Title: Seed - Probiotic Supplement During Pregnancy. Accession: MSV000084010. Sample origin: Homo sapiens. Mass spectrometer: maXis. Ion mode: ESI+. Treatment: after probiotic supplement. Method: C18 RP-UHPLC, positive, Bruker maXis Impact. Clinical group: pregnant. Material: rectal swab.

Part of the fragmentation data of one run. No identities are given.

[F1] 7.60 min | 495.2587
mz,intensity
81.0683,4
365.1919,7
383.1329,10
439.1964,34
440.1934,13
441.2208,14
492.3379,8
493.2877,9
493.3328,78
495.2593,100

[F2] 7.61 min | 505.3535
mz,intensity
101.0571,6
161.1319,3
337.1656,3
502.3823,30
503.3366,9
503.3819,8
505.3521,100

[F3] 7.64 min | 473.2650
mz,intensity
139.0005,14
159.0179,8
177.0252,6
179.0662,22
185.0077,5
207.1000,8
213.0020,7
251.0464,63
252.0492,12
259.0340,21
307.1096,56
308.1147,5
315.0941,13
333.1040,12
343.1230,9
363.1720,54
364.1811,7
389.1677,15
417.1994,16
419.2208,7
471.3309,100
473.2639,56

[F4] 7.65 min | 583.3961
mz,intensity
317.1720,1
580.3812,1
580.8879,1
581.2977,2
581.3638,1
583.3949,100

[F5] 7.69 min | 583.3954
mz,intensity
80.9457,1
177.1263,1
317.1651,1
365.1346,1
539.3284,1
580.3845,1
583.3953,100

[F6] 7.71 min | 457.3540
mz,intensity
108.0882,5
163.1463,5
175.1487,7
215.1799,8
390.3453,6
455.3156,5
457.3517,100

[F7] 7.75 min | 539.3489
mz,intensity
335.2126,5
505.2921,7
516.3484,7
536.2996,5
537.3785,10
539.3500,100

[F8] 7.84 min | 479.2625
mz,intensity
135.1154,5
337.1025,4
367.1373,13
368.1443,4
421.3134,6
423.2004,54
424.2019,15
463.3289,5
476.3196,4
477.3419,8
477.3958,4
479.2624,100

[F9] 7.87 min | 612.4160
mz,intensity
608.8982,1
609.3431,24
609.4149,3
609.8474,3
609.9270,3
610.3473,12
610.4023,3
612.4162,100

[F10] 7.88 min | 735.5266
mz,intensity
365.1391,4
731.9543,3
732.5176,4
733.4855,4
735.5251,100

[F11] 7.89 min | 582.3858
mz,intensity
262.9954,6
375.1208,5
579.3763,6
579.4338,7
580.3881,5
582.3859,100

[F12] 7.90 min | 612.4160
mz,intensity
259.0353,1
269.1357,1
283.2582,2
315.0968,1
317.1717,1
331.0980,1
389.1695,1
507.3011,1
609.3430,13
609.4273,1
609.8446,1
609.9113,1
610.3446,5
610.4099,1
612.4150,100

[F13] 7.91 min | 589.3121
mz,intensity
87.0437,4
115.0737,6
117.0893,8
137.1045,3
175.1304,4
209.0569,3
227.0901,8
245.1014,4
379.2089,7
380.2054,4
397.2188,6
411.3647,10
587.3494,8
587.4151,100
587.5479,3
589.3135,21

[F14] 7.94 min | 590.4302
mz,intensity
87.0426,6
99.0797,6
117.0884,17
157.1212,19
177.1245,6
313.2081,5
331.2117,7
359.2140,5
411.3637,5
513.4020,5
587.3307,10
587.4158,100
588.4172,70

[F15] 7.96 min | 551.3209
mz,intensity
139.0001,1
295.1964,1
313.1979,2
331.2155,1
359.2151,1
393.1938,1
395.2121,1
421.1862,1
449.2523,12
450.2564,2
451.2664,7
452.2660,1
477.2465,11
478.2522,4
490.2953,1
493.2413,2
495.2561,5
496.2607,2
507.3530,1
508.3552,1
549.3049,8
551.3206,100

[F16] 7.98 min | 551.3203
mz,intensity
393.1876,1
421.1823,1
422.1852,1
449.2531,12
450.2548,4
451.2663,5
452.2705,2
477.2469,9
478.2495,3
479.2534,1
493.2469,1
495.2569,6
496.2593,1
519.3077,2
548.3606,1
549.3036,4
549.3716,1
551.3200,100

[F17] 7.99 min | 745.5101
mz,intensity
365.1357,1
725.8271,1
742.5257,1
743.4099,1
743.5107,1
743.9116,1
745.5099,100

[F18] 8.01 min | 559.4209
mz,intensity
519.3054,8
520.3005,4
557.4070,4
559.4229,100

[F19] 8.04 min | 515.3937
mz,intensity
194.9413,3
299.0599,3
477.3337,14
478.3309,6
495.3282,3
513.3574,3
515.3934,100

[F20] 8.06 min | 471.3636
mz,intensity
123.1171,3
133.0980,3
337.0975,2
469.3289,7
469.3663,13
471.3654,100

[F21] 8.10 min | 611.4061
mz,intensity
317.1740,2
327.2273,8
427.3566,2
561.8733,1
608.4028,2
609.3411,31
609.8447,3
611.4069,100

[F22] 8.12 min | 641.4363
mz,intensity
227.1248,1
325.1976,2
337.0993,1
639.3227,1
639.3938,1
639.4399,3
641.4365,100

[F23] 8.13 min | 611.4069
mz,intensity
317.1718,7
427.3546,5
561.3506,5
608.3198,5
608.3915,8
608.4343,6
609.3399,100
609.4559,5
611.4089,87

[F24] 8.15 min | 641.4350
mz,intensity
337.1042,1
449.2508,1
638.4169,1
638.9261,1
639.3834,1
639.4720,1
641.4360,100

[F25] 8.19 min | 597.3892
mz,intensity
283.2666,2
574.3871,9
574.8872,2
594.3937,2
595.4047,3
597.3909,100

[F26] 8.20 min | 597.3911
mz,intensity
261.1249,2
427.2483,2
574.3873,7
574.8907,4
575.3871,3
594.3612,2
595.4108,3
597.3912,100

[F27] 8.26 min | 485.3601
mz,intensity
117.0686,5
233.1526,7
483.3196,8
483.3537,11
483.3847,9
485.3592,100

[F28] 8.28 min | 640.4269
mz,intensity
305.1593,3
325.1990,2
337.1032,2
637.4378,2
637.5005,2
638.5020,1
640.4282,100

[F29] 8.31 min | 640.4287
mz,intensity
305.1589,1
325.2007,1
637.4279,1
637.5027,1
638.4023,1
640.4286,100

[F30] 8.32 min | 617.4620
mz,intensity
287.9428,6
289.9442,7
290.9236,5
291.9429,4
309.9496,6
317.1746,4
329.9594,4
331.9528,13
351.9581,9
353.9647,4
391.9739,3
393.9697,26
413.9777,12
415.9782,13
455.9880,24
457.9826,6
475.9966,22
477.9883,43
540.0078,100
558.0152,33
615.4413,6
617.4608,86

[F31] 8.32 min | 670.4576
mz,intensity
667.3777,6
667.5128,10
668.4232,5
670.4580,100

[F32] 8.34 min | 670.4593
mz,intensity
289.0904,1
337.1022,1
667.3918,3
667.4377,2
667.5063,3
668.3853,2
668.4543,1
668.5127,2
670.4578,100

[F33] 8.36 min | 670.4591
mz,intensity
667.0721,1
667.3917,1
667.4235,1
667.5106,2
668.4118,1
668.5014,1
670.4601,100

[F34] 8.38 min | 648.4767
mz,intensity
108.0842,12
117.0897,18
137.1052,9
157.1193,8
175.1300,6
233.1691,5
309.2216,4
337.1023,100
338.1080,19
645.3793,6
645.4348,9

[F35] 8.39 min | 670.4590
mz,intensity
667.4227,1
667.5121,1
670.4597,100

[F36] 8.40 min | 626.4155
mz,intensity
478.9960,3
541.0108,10
603.4130,5
603.9141,3
623.0353,100
624.0387,23
626.4149,68

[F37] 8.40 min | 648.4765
mz,intensity
87.0437,6
99.0790,10
101.0579,4
108.0838,7
115.0740,7
117.0898,11
137.1047,4
157.1198,8
175.1314,10
291.2165,4
309.2303,5
337.1056,100
338.1060,16
367.2704,5
645.4185,7
645.4846,9
645.8685,5
646.4320,5

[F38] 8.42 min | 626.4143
mz,intensity
478.9966,3
541.0121,10
559.0297,3
603.4118,6
603.9132,3
622.0388,3
623.0361,100
624.0405,28
626.4153,64

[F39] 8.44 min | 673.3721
mz,intensity
670.4586,100
670.9608,79
671.4633,34
673.3721,5

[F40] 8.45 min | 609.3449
mz,intensity
80.9479,2
261.1311,7
425.3438,4
551.2782,5
552.2830,2
606.3364,3
606.4015,5
607.3339,39
607.4155,5
607.4559,3
609.3433,100

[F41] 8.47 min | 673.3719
mz,intensity
407.2054,6
669.9534,11
670.4583,100
670.9602,81
671.4614,34
673.3688,12

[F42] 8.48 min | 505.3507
mz,intensity
503.3780,3
505.3508,100

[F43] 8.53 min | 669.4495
mz,intensity
197.0074,1
459.3233,1
460.3335,1
666.4894,1
666.7199,1
667.0783,2
667.3840,1
667.4579,2
667.5262,1
669.4483,100

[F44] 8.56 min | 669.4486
mz,intensity
169.0156,2
197.0095,2
337.1040,2
365.1363,3
387.2536,2
666.5009,2
666.7617,2
666.9461,1
667.0759,2
667.4099,3
667.4922,3
669.4494,100

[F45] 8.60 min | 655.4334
mz,intensity
115.0741,2
184.8886,2
305.1532,1
337.1041,4
338.1041,5
339.1012,1
561.3608,1
603.9202,1
632.4308,6
632.9341,4
633.4361,2
633.9367,1
652.3999,2
653.4428,3
655.4335,100

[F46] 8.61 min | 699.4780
mz,intensity
696.4828,1
699.4778,100

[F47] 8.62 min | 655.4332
mz,intensity
305.1564,1
337.1008,4
338.1044,4
603.4206,1
632.4310,7
632.9360,5
633.4296,2
652.4214,1
653.4375,2
655.4326,100

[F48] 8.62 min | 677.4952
mz,intensity
87.0427,20
97.0633,9
99.0782,12
108.0838,7
115.0729,14
117.0890,40
137.1065,11
157.1185,21
175.1305,23
233.1711,14
243.0993,8
291.2173,5
309.2180,6
337.1017,50
338.1050,11
365.1352,100
366.1371,24
367.2705,8
674.4987,8
675.4470,12
675.4998,11

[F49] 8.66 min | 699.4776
mz,intensity
698.4716,5
698.9741,5
699.4778,100
699.7922,1

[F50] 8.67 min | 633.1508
mz,intensity
223.0580,1
225.0410,1
266.9996,1
286.0099,1
333.2054,1
356.0685,1
357.0697,1
359.0684,1
373.0992,1
630.4719,1
631.4412,2
633.1513,100

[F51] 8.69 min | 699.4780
mz,intensity
698.4711,22
698.9720,20
699.4780,100
699.8226,1
699.8959,1

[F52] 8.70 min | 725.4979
mz,intensity
621.3267,3
699.9973,3
722.4601,3
723.4076,4
723.4947,4
725.4939,100

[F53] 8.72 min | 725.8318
mz,intensity
284.8199,3
439.3616,2
593.3367,3
621.3264,4
642.2058,2
681.3958,2
723.3975,3
723.4706,4
725.8321,100

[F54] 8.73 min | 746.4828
mz,intensity
461.3323,4
698.4673,4
725.5051,3
725.8333,6
726.1631,4
743.5213,4
744.5251,2
746.4826,100

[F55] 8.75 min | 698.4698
mz,intensity
184.8874,1
505.3275,1
695.4176,1
695.8972,1
698.4710,100

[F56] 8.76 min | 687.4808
mz,intensity
87.0416,4
115.0732,26
117.0895,5
173.1135,5
231.1634,3
233.1831,4
255.1511,4
329.2000,4
387.2355,9
389.2488,5
445.2734,8
446.2728,4
503.3192,8
559.3469,4
659.4320,4
661.4485,4
677.4425,4
679.4589,7
684.4542,100
684.9536,56
685.4595,24
685.9485,10

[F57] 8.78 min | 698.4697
mz,intensity
233.1741,2
337.1057,3
505.3315,1
695.4823,1
696.4572,2
698.4715,100

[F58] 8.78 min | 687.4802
mz,intensity
115.0730,7
117.0894,3
387.2342,3
661.4515,7
661.9509,3
684.4548,100
684.9568,70
685.4581,37
685.9648,10

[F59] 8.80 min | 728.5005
mz,intensity
724.9725,8
725.4971,28
725.8311,31
725.9739,2
726.1658,30
726.4995,13
726.8391,4
728.5005,100

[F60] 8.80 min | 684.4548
mz,intensity
115.0750,1
186.1237,1
295.0099,2
311.1808,1
387.2375,1
445.2755,2
661.4492,4
661.9539,5
662.4517,2
680.4447,1
680.9426,9
681.4476,9
681.9434,3
682.4013,1
682.4470,1
684.4549,100

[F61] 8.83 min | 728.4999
mz,intensity
724.9731,1
725.4970,10
725.8326,14
725.9709,1
726.1686,11
726.4981,5
726.8343,2
728.4999,100

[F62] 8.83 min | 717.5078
mz,intensity
117.0892,75
157.1017,27
175.1306,55
186.1222,35
233.1727,39
313.1986,29
331.2098,37
371.2374,21
380.2442,21
389.2515,100
409.2675,30
438.2898,41
447.2929,68
448.2932,24
467.3120,32
467.8071,22
505.3361,58
506.3384,25
563.3787,47
621.4196,43
679.4598,48
680.4603,23

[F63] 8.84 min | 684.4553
mz,intensity
271.1495,1
658.4297,1
658.9341,1
661.4518,6
661.9525,5
662.4542,2
680.9412,10
681.4447,8
681.9485,2
682.4453,1
684.4542,100
